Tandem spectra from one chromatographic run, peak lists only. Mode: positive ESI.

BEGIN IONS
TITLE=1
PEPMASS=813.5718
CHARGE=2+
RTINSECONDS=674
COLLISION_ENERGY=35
137.7663 79
143.2107 88
152.9357 88
161.1167 116
173.4569 999
173.4661 329
175.0965 101
177.1118 937
178.1156 121
184.0736 140
184.6743 94
199.1246 172
214.2533 95
221.1379 395
228.1545 106
251.6642 113
295.6904 129
309.1900 140
312.4108 115
341.3421 186
353.2166 139
385.3679 349
386.3693 131
397.2406 129
423.3548 107
538.4011 118
805.5594 190
813.5717 508
1169.8424 118
1256.8922 129
1257.8983 189
1301.9270 161
1359.0015 115
1361.4492 135
1433.9839 155
END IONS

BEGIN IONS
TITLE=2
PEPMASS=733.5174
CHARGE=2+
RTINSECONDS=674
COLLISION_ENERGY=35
131.0701 119
133.0857 999
147.3415 84
147.3498 140
147.3599 231
147.3699 109
147.3792 68
173.4628 427
175.0963 61
177.1119 483
178.1152 76
191.7507 69
199.1253 149
201.1114 66
221.1382 261
221.6394 77
243.1515 87
251.6643 94
254.9233 61
265.1641 135
268.9370 73
283.1751 72
309.1908 106
313.3104 167
357.3368 80
370.3041 67
397.2457 68
658.2873 86
725.0046 132
725.5071 80
871.8792 73
913.6484 70
1048.6565 75
1092.6660 74
1184.8389 91
1250.8054 81
END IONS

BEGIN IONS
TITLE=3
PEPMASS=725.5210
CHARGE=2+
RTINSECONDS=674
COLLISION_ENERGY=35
131.0702 75
133.0857 868
140.6787 60
141.5580 64
173.4590 999
177.1119 436
198.4686 65
199.1246 64
206.8557 77
221.1382 153
243.1512 110
250.4493 68
309.1904 103
341.3415 107
353.2167 92
430.5546 99
472.7855 75
717.5101 148
797.6622 88
797.7521 81
811.5001 84
916.5704 108
1008.7856 81
1102.0178 84
1173.6233 89
1205.1414 89
END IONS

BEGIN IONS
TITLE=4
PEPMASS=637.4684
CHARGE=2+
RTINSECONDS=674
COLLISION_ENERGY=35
115.7404 53
117.0906 223
124.0805 65
128.1637 59
133.0857 999
136.8065 69
141.3133 61
142.5336 78
156.9442 66
159.8260 68
164.6268 63
173.4615 799
177.1119 491
187.0284 78
199.1255 119
221.1383 261
260.4364 75
265.1643 117
280.3423 80
341.3406 90
342.7453 76
355.1017 82
385.3665 83
560.0767 80
634.9302 112
723.4388 116
837.9276 95
847.9767 95
1048.9771 90
1080.7960 106
1092.1593 93
END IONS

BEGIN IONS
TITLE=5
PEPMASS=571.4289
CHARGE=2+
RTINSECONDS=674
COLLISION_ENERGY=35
117.0908 160
119.9288 47
124.0804 57
133.0856 999
134.0888 94
154.1757 69
171.8022 72
173.4594 865
177.1119 640
199.1253 177
221.1378 338
226.6675 73
243.1518 95
247.6523 78
341.3416 91
353.2179 98
371.2293 93
372.2332 82
390.6048 78
428.7622 122
458.4782 72
466.1717 85
482.5806 72
554.4341 127
562.9138 74
563.4171 81
591.3562 112
635.3846 95
652.4105 117
679.4118 107
697.4408 105
705.8940 82
740.4673 122
END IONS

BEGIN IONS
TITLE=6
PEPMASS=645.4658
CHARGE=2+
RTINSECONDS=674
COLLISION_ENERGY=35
116.3778 43
117.0908 141
127.5305 41
133.0857 999
145.0394 49
148.7549 51
155.0988 84
173.4569 455
173.4661 150
177.1118 585
199.1252 170
215.7938 56
218.1405 54
221.1381 183
228.5237 57
243.1516 65
265.1635 78
296.5368 61
313.3094 98
353.2162 68
357.3365 75
397.2428 92
459.2784 108
479.8135 75
580.2203 80
636.9501 74
685.9370 65
828.5120 90
965.7106 76
1052.7610 128
1096.7915 76
END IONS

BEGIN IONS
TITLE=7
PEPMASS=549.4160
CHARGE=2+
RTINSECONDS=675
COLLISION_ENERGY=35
117.0906 156
132.2720 67
133.0856 999
134.0891 89
147.3392 78
147.3503 132
147.3603 259
147.3701 113
147.3796 82
155.0990 68
173.4588 508
177.1118 463
188.7522 68
199.1250 116
219.3875 71
221.1382 180
237.5170 68
243.1522 99
258.7990 76
265.1638 82
266.1173 75
309.1911 84
315.6454 70
327.6128 79
383.4509 80
406.2479 86
547.3290 87
593.9520 79
601.7195 82
608.3843 98
636.1071 79
652.4142 78
653.4121 93
740.4670 105
887.6702 97
905.6995 97
END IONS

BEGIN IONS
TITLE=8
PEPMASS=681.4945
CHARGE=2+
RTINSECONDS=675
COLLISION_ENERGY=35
130.2365 78
133.0856 999
134.0889 95
138.1063 79
147.3382 133
147.3476 138
147.3582 280
147.3672 156
147.3772 119
165.3263 83
173.4576 588
177.1118 543
199.1250 109
221.1380 336
224.2508 96
225.6252 90
268.4358 106
273.0980 101
341.3409 174
377.2528 98
377.9326 101
385.3681 146
477.1540 106
496.2719 106
738.4175 115
764.2939 103
890.2040 111
934.2893 106
1081.7930 110
1105.1440 98
1311.4008 109
END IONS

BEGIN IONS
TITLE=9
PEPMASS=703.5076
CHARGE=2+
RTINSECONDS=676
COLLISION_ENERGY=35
131.0699 77
133.0856 999
134.0889 70
144.2596 36
161.1168 55
173.4589 550
174.1863 40
175.0963 87
177.1119 455
199.1252 176
221.1380 259
239.2872 44
243.1515 85
251.6645 79
265.1640 55
309.1903 112
341.3413 96
342.3436 46
353.2162 89
355.7938 55
378.5070 46
385.3685 109
679.4062 43
695.4946 107
784.4896 62
829.5206 50
855.5178 57
872.5369 54
916.5621 43
992.7352 54
1036.7670 104
1080.7965 76
1081.8014 76
1125.8273 58
1213.8771 59
1404.4910 54
END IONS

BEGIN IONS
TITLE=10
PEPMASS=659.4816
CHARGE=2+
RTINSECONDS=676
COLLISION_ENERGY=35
117.0908 171
131.0701 59
133.0856 999
134.0891 103
173.4604 644
175.0964 62
177.1118 489
199.1249 130
207.6382 81
207.9234 48
221.1383 237
243.1511 81
265.1642 79
266.2471 45
283.1753 58
309.1909 69
341.3407 136
353.2167 137
385.3676 135
397.2435 62
444.0104 52
470.1685 51
516.8179 85
642.4888 95
650.9648 155
651.4683 132
741.4625 56
767.4639 74
784.4861 93
872.5417 115
993.7484 68
1036.7703 62
1081.8002 94
1118.9546 53
1125.8228 77
1168.8336 68
END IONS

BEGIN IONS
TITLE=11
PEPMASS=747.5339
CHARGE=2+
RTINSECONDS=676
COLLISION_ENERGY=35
131.0701 56
133.0856 999
134.0888 54
155.0985 64
161.1166 77
173.4595 767
175.0962 71
177.1119 594
199.1249 109
221.1379 308
229.6516 102
243.1526 79
265.1635 73
283.3460 62
297.3155 94
309.1905 91
324.4828 56
341.3415 179
353.2165 84
356.6045 50
385.3673 133
432.1206 52
441.2689 97
565.6977 56
739.5201 132
747.5368 150
872.5400 71
905.8014 56
916.5666 94
1080.7881 81
1093.6722 78
1212.8811 70
1213.8712 85
1256.9106 70
1257.8979 76
1307.7595 54
END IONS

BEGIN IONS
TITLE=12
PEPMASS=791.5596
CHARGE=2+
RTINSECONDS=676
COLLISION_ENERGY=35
133.0856 999
134.0888 57
147.3334 64
147.3430 79
147.3539 136
147.3626 124
147.3729 84
147.3830 51
152.5620 47
160.5605 49
161.1171 61
173.4551 161
173.4644 239
177.1118 535
214.6840 60
221.1381 131
283.1753 76
333.2591 64
341.3416 155
353.2172 74
483.6186 58
492.4146 58
527.1599 65
536.1094 69
561.1376 76
563.4797 63
604.5385 84
707.1640 74
783.5457 116
791.5648 223
960.5928 73
1092.6720 102
1131.5647 66
1169.8584 66
1257.8984 102
1300.9326 69
END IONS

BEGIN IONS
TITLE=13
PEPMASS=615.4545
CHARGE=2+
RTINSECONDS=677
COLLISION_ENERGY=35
117.0907 155
131.0700 66
133.0856 999
134.0891 63
155.0990 94
161.1170 55
173.4617 625
175.0961 100
177.1119 435
199.1244 107
211.9555 63
221.1381 302
221.6391 99
229.6519 72
243.1509 86
265.1646 97
283.1748 88
297.3166 62
309.1910 88
341.3414 144
353.2183 94
385.3664 68
415.2545 88
458.2966 65
487.6228 60
536.0656 61
607.4360 58
615.4573 61
635.3898 58
679.4145 83
696.4420 77
723.4372 85
767.4651 92
895.9731 57
940.5306 66
992.7424 82
END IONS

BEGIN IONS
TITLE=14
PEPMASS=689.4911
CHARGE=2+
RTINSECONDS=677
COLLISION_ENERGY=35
133.0856 999
134.0891 60
146.0471 45
162.8410 46
173.4615 708
175.0963 86
177.1119 484
178.6977 47
194.6110 46
199.1251 132
203.5424 60
221.1383 203
229.6513 53
243.6540 59
255.6090 49
283.1747 93
309.1905 64
311.2503 63
313.3098 142
327.1996 53
353.2170 68
357.3367 160
401.5111 46
422.9753 48
426.4655 59
504.3104 57
519.7648 47
540.0692 55
617.3589 50
628.8993 64
681.4780 98
873.5441 59
916.5701 65
1004.6185 75
1140.8097 82
1141.8175 78
END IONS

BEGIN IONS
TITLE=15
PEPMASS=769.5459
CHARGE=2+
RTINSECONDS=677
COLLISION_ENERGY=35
133.0857 999
134.0888 75
161.1169 71
173.4551 218
173.4648 278
175.0966 65
177.1119 450
178.1151 46
189.4695 47
196.3099 46
199.1254 78
207.6387 60
213.8288 47
221.1384 138
251.6649 53
265.1644 53
283.1751 64
309.1906 79
341.3420 166
348.7056 48
353.2171 70
385.3687 106
397.2453 67
423.1154 56
595.3134 57
602.7612 51
761.5338 163
769.5491 211
793.1453 65
961.6007 71
1092.6721 63
1124.8259 57
1126.9989 59
1164.2526 61
1168.8518 70
1202.5492 60
END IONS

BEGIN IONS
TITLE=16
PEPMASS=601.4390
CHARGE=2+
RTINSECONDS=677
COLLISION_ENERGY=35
117.0907 108
133.0856 999
147.3397 70
147.3499 98
147.3591 178
147.3693 88
147.3799 71
173.4623 358
175.0963 60
177.1119 548
199.1252 137
199.6269 78
221.1380 291
221.6392 61
243.1507 92
265.1645 74
309.1892 75
313.3097 168
357.3369 75
397.2427 88
416.2581 67
472.2889 86
483.3836 62
546.1234 62
564.9142 60
592.9272 65
679.4115 126
740.4642 99
784.4907 73
828.5163 108
872.5422 60
917.5755 57
964.7101 117
965.7174 71
1009.7413 74
1180.9630 69
END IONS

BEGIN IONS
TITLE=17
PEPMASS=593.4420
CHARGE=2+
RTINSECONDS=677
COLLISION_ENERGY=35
117.0907 79
133.0856 999
134.0891 110
168.1801 67
173.4533 118
173.4625 747
175.1753 62
177.1119 567
181.1476 63
199.1255 121
219.1225 70
221.1382 225
221.6400 79
230.7410 64
243.1515 91
332.0730 68
332.8518 69
341.3408 91
353.2190 86
397.2444 67
444.4065 70
465.2287 91
478.5142 69
533.8525 76
547.3380 90
551.1022 82
591.3556 80
635.3818 70
668.6716 69
679.4094 122
767.4608 84
784.4910 148
828.5172 100
904.6933 102
1037.7770 86
1170.7427 72
END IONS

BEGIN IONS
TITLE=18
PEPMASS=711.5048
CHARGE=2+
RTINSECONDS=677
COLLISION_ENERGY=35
127.2070 54
131.0702 59
132.7272 48
133.0857 999
134.0893 74
147.3396 85
147.3498 142
147.3600 227
147.3797 69
147.3881 55
152.6380 61
156.0612 57
173.4549 110
173.4639 301
177.1119 549
207.3448 76
221.1382 257
255.6629 64
265.1648 81
268.5990 60
269.2842 75
309.1912 135
313.3095 145
331.8517 73
353.2166 92
357.3378 99
643.5963 67
702.9914 89
703.4955 86
872.5436 93
896.1154 68
917.5709 101
1049.6538 87
1141.8279 94
1185.8457 86
1231.8656 83
END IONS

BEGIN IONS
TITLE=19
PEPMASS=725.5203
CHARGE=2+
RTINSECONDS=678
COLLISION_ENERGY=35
124.0802 47
131.0701 82
133.0857 999
134.0892 44
173.4558 309
173.4654 237
175.0963 65
177.1118 440
199.1252 95
221.1381 194
243.1514 52
265.1646 53
283.1750 59
297.3148 54
341.3416 134
342.3448 56
353.2170 98
385.3687 122
397.2430 114
717.0079 89
717.5090 88
725.5155 56
872.5339 57
873.5408 62
916.5699 45
1004.6145 53
1036.7727 70
1080.7987 67
1092.6675 51
1124.8265 46
1168.8474 62
1169.8490 84
1212.8760 74
1213.8878 55
1256.9052 62
1300.9290 42
END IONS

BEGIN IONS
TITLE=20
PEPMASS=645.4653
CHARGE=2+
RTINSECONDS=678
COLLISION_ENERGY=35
117.0908 137
131.0699 79
133.0856 999
147.3436 71
147.3535 173
147.3642 141
155.0989 90
173.4541 78
173.4631 300
177.1118 523
178.1150 73
199.1253 94
221.1381 240
265.1646 99
269.2833 63
283.1746 84
313.3101 182
353.2172 110
357.3363 127
397.2447 64
439.0189 62
560.4603 61
636.9515 101
637.4520 62
723.4395 98
767.4669 69
784.4847 75
828.5157 120
872.5410 83
874.1859 67
965.7172 62
1008.7430 67
1035.7322 63
1052.7596 72
1053.7712 79
1140.8192 72
END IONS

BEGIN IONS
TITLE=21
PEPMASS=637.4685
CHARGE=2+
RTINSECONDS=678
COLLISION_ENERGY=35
117.0908 133
133.0857 999
173.4551 384
173.4648 406
177.1120 634
199.1242 105
221.1380 326
229.6513 80
265.1648 74
271.2846 66
286.8409 66
309.1909 109
313.0715 66
323.8543 63
341.3409 186
353.2169 90
374.9067 65
385.3698 66
393.1558 71
397.2439 96
415.4396 77
628.9542 90
629.4553 83
635.3845 81
679.4084 103
723.4373 81
784.4872 94
811.4835 78
828.5117 92
872.5413 91
873.5449 72
948.7172 115
949.7274 88
1080.7935 99
1081.8016 87
1145.1725 70
END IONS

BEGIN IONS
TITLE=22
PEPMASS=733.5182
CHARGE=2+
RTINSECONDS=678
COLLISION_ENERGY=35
131.0699 48
133.0857 999
134.0890 87
147.3528 112
147.3632 105
161.1167 50
173.4590 306
175.0960 66
177.1118 481
178.1157 59
199.1248 174
207.6389 56
221.1382 219
239.1494 48
251.6643 94
265.1643 79
283.1746 84
313.3096 188
353.2182 64
357.3365 103
397.2446 64
485.2936 61
507.4282 55
725.5036 87
872.5454 56
960.5931 70
1005.6165 70
1092.6768 54
1124.7800 50
1140.8103 67
1141.8195 85
1184.8389 79
1185.8527 86
1229.8707 103
1294.5763 49
1316.9092 59
END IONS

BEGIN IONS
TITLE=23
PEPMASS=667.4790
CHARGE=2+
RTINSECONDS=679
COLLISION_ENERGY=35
124.5783 45
126.3042 45
131.0699 57
132.3902 49
133.0856 999
141.6975 51
146.3819 46
151.6763 55
155.0990 63
158.7291 56
168.1064 63
173.4532 157
173.4625 900
175.0963 59
177.1118 464
199.1250 72
221.1379 210
243.1514 74
265.1646 119
283.1742 81
309.1912 78
313.3104 66
485.9072 81
546.8428 111
551.0520 77
635.3869 79
760.2822 63
784.4960 92
789.8412 65
828.5127 72
920.6850 75
992.0769 69
1117.4517 70
1202.7971 76
END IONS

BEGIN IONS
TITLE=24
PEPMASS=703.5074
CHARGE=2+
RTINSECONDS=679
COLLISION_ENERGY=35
133.0857 999
173.1750 56
173.4606 957
175.0963 78
177.1120 481
188.9263 63
189.3412 59
192.8495 62
198.2603 60
199.1255 106
221.1382 264
229.6512 71
237.1486 67
243.1510 75
301.2938 71
304.1192 87
309.1904 130
341.3417 106
385.3681 116
397.2445 140
441.5850 73
488.7374 93
550.4407 89
695.4913 115
992.7455 108
1125.8237 115
1168.8467 137
1213.8829 107
END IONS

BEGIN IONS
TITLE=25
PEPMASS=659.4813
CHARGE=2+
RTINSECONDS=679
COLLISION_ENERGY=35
117.0907 158
131.0699 90
133.0857 999
137.8025 54
161.1169 84
173.4602 821
177.1119 485
186.3310 56
190.0798 59
199.1251 142
221.1381 316
221.6394 60
245.4710 65
265.1641 119
268.3280 55
285.3630 53
328.8370 61
341.3412 149
353.2170 96
373.1985 57
524.8299 75
536.5817 62
642.4865 83
679.4062 67
723.4284 72
740.4658 79
767.4655 91
784.4886 182
799.4717 63
812.4830 79
828.5115 88
872.5447 70
916.5609 69
948.7138 67
1036.7626 119
1081.7906 62
END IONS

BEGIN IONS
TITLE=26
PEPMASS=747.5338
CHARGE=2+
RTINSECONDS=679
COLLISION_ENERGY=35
131.0701 64
133.0857 999
134.0890 104
141.0738 53
171.8694 50
173.4557 334
173.4655 275
177.1119 489
196.9250 59
199.1250 136
215.6963 66
221.1380 163
251.6637 71
254.7952 66
265.1649 72
297.3145 77
327.2024 71
341.3418 166
353.2176 103
385.3667 105
440.1435 64
453.5359 61
483.2582 66
916.5629 86
960.5884 108
1169.8507 96
END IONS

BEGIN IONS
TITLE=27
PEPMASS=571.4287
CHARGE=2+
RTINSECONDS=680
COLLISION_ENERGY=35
108.6172 46
110.1510 42
112.1350 43
117.0907 98
119.9653 52
120.8798 42
131.0706 65
133.0857 999
134.0890 123
149.0537 55
166.9277 62
170.0130 64
171.8220 67
173.4568 491
173.4660 189
175.0032 68
177.1118 463
194.3475 63
199.1254 227
200.9040 63
221.1380 272
243.1505 95
259.5659 64
341.3420 91
371.2291 88
372.2313 114
428.2625 82
538.1366 92
554.4338 147
563.4164 74
679.4081 124
740.4677 90
784.4869 94
1075.8934 87
END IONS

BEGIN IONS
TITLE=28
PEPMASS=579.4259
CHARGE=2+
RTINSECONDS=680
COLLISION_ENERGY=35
107.4023 58
111.4360 58
117.0906 136
131.0700 99
133.0856 999
134.0897 59
147.3300 66
147.3375 86
147.3481 96
147.3589 228
147.3678 118
147.3780 105
147.3868 83
154.7314 60
165.6565 66
173.4608 579
177.1118 572
179.2811 69
199.1254 115
199.6262 66
203.8580 64
221.1383 289
265.1639 92
274.8450 76
309.1898 101
313.3099 110
322.0908 69
353.7335 81
379.1678 78
434.0995 78
459.2884 89
635.3856 82
723.4322 80
740.4619 131
784.4908 105
804.8633 83
END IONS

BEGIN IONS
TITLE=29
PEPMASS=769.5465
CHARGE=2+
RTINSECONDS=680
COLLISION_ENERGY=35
133.0857 999
134.0890 123
155.0992 106
173.4619 883
175.0961 69
177.1120 536
179.1897 56
180.7638 64
199.1253 123
221.1380 224
229.6509 72
265.1643 87
274.2043 76
284.2375 65
341.3422 159
386.3700 79
434.7758 71
465.6077 77
465.8436 70
563.4470 75
761.5328 233
769.5438 172
902.9373 68
908.7208 78
1004.6258 164
1026.9386 69
1048.6432 101
1092.6653 84
1125.8187 95
1169.8503 85
1207.0690 73
1256.8942 96
1270.0594 82
END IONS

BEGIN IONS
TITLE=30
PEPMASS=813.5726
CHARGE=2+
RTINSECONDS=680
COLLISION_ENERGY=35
161.1166 153
173.4566 999
173.4662 400
175.0965 121
177.1118 853
199.1256 129
208.3757 103
216.7043 108
221.1379 444
222.1411 122
229.6512 162
243.1511 116
265.1636 113
277.9015 95
287.3138 93
309.1904 143
338.7849 98
341.3411 191
353.2165 199
375.1694 123
385.3688 181
397.2429 137
419.6154 101
485.4839 108
527.7346 107
635.4304 136
698.1880 117
805.5582 363
813.5745 395
872.5394 124
1137.6953 144
1168.8450 169
1174.3801 121
1300.9279 134
1345.9532 123
1388.9680 183
END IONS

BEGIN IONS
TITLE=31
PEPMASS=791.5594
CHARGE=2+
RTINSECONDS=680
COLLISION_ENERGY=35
133.0857 999
134.0892 75
149.4370 42
150.4043 41
161.1169 76
173.4545 201
173.4641 362
175.0961 74
177.1118 546
178.1150 47
191.2226 42
199.1253 115
221.1271 48
221.1382 236
221.5758 45
229.6512 74
243.1515 121
265.1640 147
283.1749 94
309.1903 139
310.1948 53
341.3411 123
343.1643 52
349.2413 51
353.2174 69
355.7933 97
385.3677 131
419.4809 51
1004.6115 98
1049.6503 64
1137.7018 64
1169.8557 67
1212.8712 90
1256.9022 62
1300.9270 93
1432.9993 67
END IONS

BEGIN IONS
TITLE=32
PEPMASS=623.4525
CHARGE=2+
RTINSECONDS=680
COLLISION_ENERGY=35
113.0593 64
117.0908 73
131.0703 66
133.0857 999
161.1168 62
173.4544 177
173.4641 381
175.0962 57
177.1119 492
199.1250 157
199.6272 54
221.1380 312
243.1516 106
265.1643 98
273.6769 66
309.1904 111
313.3102 173
314.3137 62
353.2176 88
357.3368 77
397.2458 58
494.3013 61
614.9407 56
615.4429 94
679.6448 61
740.4626 96
784.4868 106
785.4907 56
798.8843 63
828.5169 92
916.5691 107
920.6917 67
964.7165 63
1009.7422 91
1096.7919 60
1204.8043 56
END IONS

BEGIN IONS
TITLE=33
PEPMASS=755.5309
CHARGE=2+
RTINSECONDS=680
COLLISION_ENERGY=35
131.0701 107
133.0856 999
147.3427 62
147.3519 135
147.3629 156
147.3723 65
147.3824 58
161.1173 56
173.4605 358
175.0965 65
177.1118 486
221.1381 267
229.6516 58
265.1634 127
283.1741 75
302.0046 56
309.1902 89
313.3099 132
328.9577 54
341.7757 58
353.2169 113
357.3364 128
411.7505 56
441.2682 60
588.1873 55
697.6207 54
747.5133 88
755.5302 204
964.7094 61
1004.6208 69
1048.6486 60
1092.6659 56
1096.7858 80
1140.8125 75
1184.8376 96
1317.9214 80
END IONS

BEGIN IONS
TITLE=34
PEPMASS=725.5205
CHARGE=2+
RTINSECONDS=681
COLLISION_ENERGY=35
131.0703 90
133.0856 999
134.0894 82
141.1316 61
155.0993 72
173.4569 504
173.4661 168
175.0966 83
177.1118 591
221.1379 236
229.2487 58
229.6521 72
242.2036 61
291.6255 56
297.3151 84
309.1918 68
342.3455 93
353.2168 123
354.5886 76
385.3686 123
397.2451 91
405.5548 72
416.0560 75
418.1503 84
422.8915 76
490.0463 73
529.3207 73
683.8221 76
717.5101 107
725.5189 118
917.5677 77
970.2906 76
1048.6451 89
1124.8146 90
1213.8839 103
1256.8994 74
END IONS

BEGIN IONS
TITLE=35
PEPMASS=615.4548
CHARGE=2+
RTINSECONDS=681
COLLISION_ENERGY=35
117.0909 132
133.0857 999
134.0890 109
147.3530 147
147.3622 165
147.3719 101
173.4626 354
175.0960 67
177.1120 552
211.2396 68
221.1380 177
229.6519 83
243.1514 107
265.1646 88
283.1744 66
309.1911 84
341.3403 135
353.2160 95
385.3685 102
415.2528 74
472.2869 151
481.3039 68
540.6995 73
606.9396 119
647.4092 66
679.4094 137
696.4370 75
723.4358 86
767.4677 91
784.4833 80
828.5171 92
948.7217 89
992.7413 141
993.7563 69
1037.7809 76
1120.8666 68
END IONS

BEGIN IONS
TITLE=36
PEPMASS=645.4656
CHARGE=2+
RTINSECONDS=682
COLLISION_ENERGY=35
117.0907 175
124.0805 55
133.0857 999
155.0987 73
173.4551 148
173.4647 183
175.0967 70
177.1119 477
178.1153 42
199.1248 74
221.1379 236
221.6408 41
243.1506 39
265.1645 59
283.1741 81
313.3102 144
353.2166 77
357.3361 84
371.2287 43
397.2454 38
460.2830 38
524.8261 40
637.4498 38
723.4393 44
740.4634 64
767.4626 44
784.4907 50
828.5178 74
829.5175 43
856.5129 38
1008.7332 47
1052.7623 59
1053.7692 69
1097.7991 59
1140.8157 41
1141.8169 47
END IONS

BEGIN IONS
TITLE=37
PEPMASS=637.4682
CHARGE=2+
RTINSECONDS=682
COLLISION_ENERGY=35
117.0906 108
133.0856 999
155.0985 62
173.4570 359
173.4666 122
175.0960 77
177.1118 421
199.1247 62
221.1380 282
229.6513 57
265.1648 91
283.1747 103
297.3158 45
309.1905 47
327.2007 54
341.3417 103
353.2172 48
385.3683 82
410.2067 44
454.0853 52
502.8116 63
503.3148 46
508.2654 47
628.9559 51
629.4573 79
679.4171 45
723.4329 66
767.4661 68
768.4705 61
785.4958 49
828.5172 85
872.5372 49
992.7425 89
993.7338 56
1011.4050 45
1036.7712 120
END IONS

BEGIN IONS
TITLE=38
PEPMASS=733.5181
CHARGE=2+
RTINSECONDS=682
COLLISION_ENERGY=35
131.0699 77
133.0856 999
134.0890 50
147.3556 97
147.3662 59
173.4613 222
175.0963 61
177.1118 486
199.1252 103
221.1381 232
229.6516 113
239.1491 49
265.1640 58
283.1745 73
309.1901 83
313.3099 176
353.2166 80
357.3363 87
441.2708 52
740.4626 46
872.5318 58
916.5660 51
917.5728 61
960.5881 73
964.7110 50
1004.6240 50
1005.6255 46
1009.7363 50
1049.6456 85
1093.6715 53
1097.7875 51
1136.6932 52
1141.8158 79
1185.8446 90
1228.8743 53
1229.8817 78
END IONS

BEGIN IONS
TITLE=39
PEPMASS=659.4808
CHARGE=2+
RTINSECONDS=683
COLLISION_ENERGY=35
117.0908 133
122.1243 53
130.6058 55
133.0856 999
142.6793 54
153.6274 55
173.4613 959
175.0963 80
177.1117 480
179.1723 73
179.2564 71
199.1247 87
221.1380 368
276.8351 73
296.7036 71
341.3414 95
342.3446 97
343.4247 79
353.2175 111
385.3663 106
519.5804 77
548.7479 77
549.8436 82
651.4692 95
831.9178 95
872.5321 80
916.5601 134
958.1814 99
END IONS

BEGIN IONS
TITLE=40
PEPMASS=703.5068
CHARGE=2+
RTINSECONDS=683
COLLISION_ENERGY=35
133.0859 999
147.3354 90
147.3460 81
147.3553 229
147.3648 132
147.3753 117
147.3855 80
173.4618 536
177.1122 456
196.8777 75
199.1252 129
207.6384 79
220.8714 85
221.1385 278
260.0707 85
265.1637 113
328.9833 78
337.2327 81
341.3426 117
397.2905 84
402.0703 91
440.5981 94
549.3903 86
568.8466 80
571.8824 82
695.4958 102
786.8597 104
797.1464 94
818.3368 94
872.5402 94
904.9105 90
1035.6168 97
1048.6425 112
1109.2285 99
1124.8354 131
1153.0151 87
END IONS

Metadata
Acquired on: Obitrap ID-X Tribrid
Method: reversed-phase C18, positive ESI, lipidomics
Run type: pooled QC
Sample: material: Bone
Study: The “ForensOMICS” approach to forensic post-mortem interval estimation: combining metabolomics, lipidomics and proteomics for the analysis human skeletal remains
